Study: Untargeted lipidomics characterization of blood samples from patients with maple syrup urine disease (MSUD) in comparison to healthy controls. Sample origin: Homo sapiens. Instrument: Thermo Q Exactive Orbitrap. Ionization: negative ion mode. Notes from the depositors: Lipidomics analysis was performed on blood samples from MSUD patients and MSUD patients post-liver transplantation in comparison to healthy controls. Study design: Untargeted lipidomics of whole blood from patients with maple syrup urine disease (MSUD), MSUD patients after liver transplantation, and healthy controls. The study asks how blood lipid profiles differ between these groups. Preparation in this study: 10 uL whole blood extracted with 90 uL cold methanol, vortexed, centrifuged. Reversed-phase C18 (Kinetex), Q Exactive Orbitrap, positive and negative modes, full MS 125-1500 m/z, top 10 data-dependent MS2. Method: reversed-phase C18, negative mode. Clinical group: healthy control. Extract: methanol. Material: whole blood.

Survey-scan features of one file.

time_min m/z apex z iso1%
1.68 734.8292 1.7e4 - -
1.68 752.8350 1.3e4 - -
1.68 355.2492 1.1e4 - -
1.68 239.2017 9.5e3 - -
1.69 379.2468 7.4e4 1 25
1.69 985.4464 7.1e4 1 55
1.69 997.5222 3.6e4 - -
1.69 500.2167 3.6e4 2 45
1.69 541.2379 3.2e4 - -
1.69 179.6199 3.2e4 - -
1.69 367.2131 3.1e4 - -
1.69 971.4304 2.5e4 1 65
1.69 430.8711 2.1e4 - -
1.69 397.1689 1.6e4 - -
1.69 227.0146 1.6e4 - -
1.69 148.0393 1.2e4 - -
1.69 221.1544 1.2e4 - -
1.70 365.2698 1.7e5 1 23
1.70 485.2118 1.4e5 2 54
1.70 520.2328 5.6e4 2 48
1.70 514.7229 4.1e4 2 69
1.70 513.2246 3.0e4 2 70
1.70 519.2248 2.9e4 2 46
1.70 437.2911 2.7e4 - -
1.70 750.8246 1.7e4 - -
1.70 481.2994 1.6e4 - -
1.70 528.2301 1.6e4 - -
1.70 426.8769 1.4e4 - -
1.70 518.2890 1.2e4 - -
1.70 213.0766 1.0e4 - -
1.71 470.2065 7.9e4 2 57
1.71 476.2786 6.4e4 1 24
1.71 526.2327 6.4e4 2 57
1.71 498.2198 6.2e4 2 51
1.71 491.2120 4.5e4 2 60
1.71 162.0614 4.3e4 - -
1.71 955.4353 4.0e4 - -
1.71 377.2698 3.4e4 - -
1.71 1013.4769 2.1e4 - -
1.71 522.7220 2.0e4 - -
1.71 453.1806 1.9e4 - -
1.71 912.4134 1.9e4 - -
1.71 1093.5755 1.4e4 - -
1.71 547.2380 1.4e4 - -
1.71 325.2385 1.4e4 - -
1.71 211.0972 1.3e4 - -
1.71 253.1808 1.3e4 - -
1.71 605.2802 1.2e4 - -
1.71 301.1660 1.1e4 - -
1.71 465.3224 9.2e3 - -
1.72 477.2144 2.1e5 2 49
1.72 506.2351 1.4e5 2 51
1.72 353.2005 1.4e5 1 16
1.72 321.2437 1.1e5 1 27
1.72 393.1722 6.6e4 - -
1.72 396.1461 3.8e4 - -
1.72 941.4575 3.6e4 - -
1.72 514.2325 3.6e4 - -
1.72 883.4155 3.5e4 - -
1.72 542.2456 3.3e4 - -
1.72 1249.3480 3.3e4 - -
1.72 995.5051 2.9e4 - -
1.72 540.2732 2.4e4 - -
1.72 535.2372 2.3e4 - -
1.72 534.2298 2.3e4 - -
1.72 734.3688 2.2e4 - -
1.72 353.2697 2.2e4 - -
1.72 673.2278 2.1e4 - -
1.72 710.1503 2.1e4 - -
1.72 752.3342 1.9e4 - -
1.72 351.2545 1.6e4 - -
1.72 533.7418 1.3e4 - -
1.72 625.2770 1.1e4 - -
1.73 1011.5359 1.2e5 1 46
1.73 523.2681 4.2e4 - -
1.73 545.3082 4.2e4 - -
1.73 571.1759 4.0e4 - -
1.73 499.2274 3.8e4 2 33
1.73 999.5358 3.8e4 - -
1.73 341.2123 3.7e4 - -
1.73 540.2939 2.8e4 - -
1.73 534.2482 2.5e4 - -
1.73 484.2222 2.3e4 - -
1.73 613.2802 1.9e4 - -
1.73 507.2235 1.9e4 - -
1.73 555.2535 1.8e4 - -
1.73 626.2853 1.8e4 2 69
1.73 439.3432 1.7e4 - -
1.73 1307.3989 1.5e4 1 67
1.73 469.0293 1.4e4 - -
1.73 1288.3975 1.4e4 - -
1.73 466.2577 1.4e4 - -
1.74 233.1545 1.6e5 1 17
1.74 505.2278 7.6e4 2 48
1.74 491.2302 4.9e4 2 64
1.74 509.2943 4.7e4 - -
1.74 514.6730 4.4e4 2 43
1.74 967.5099 4.3e4 1 48
1.74 447.3116 3.0e4 - -
1.74 343.2282 2.3e4 - -
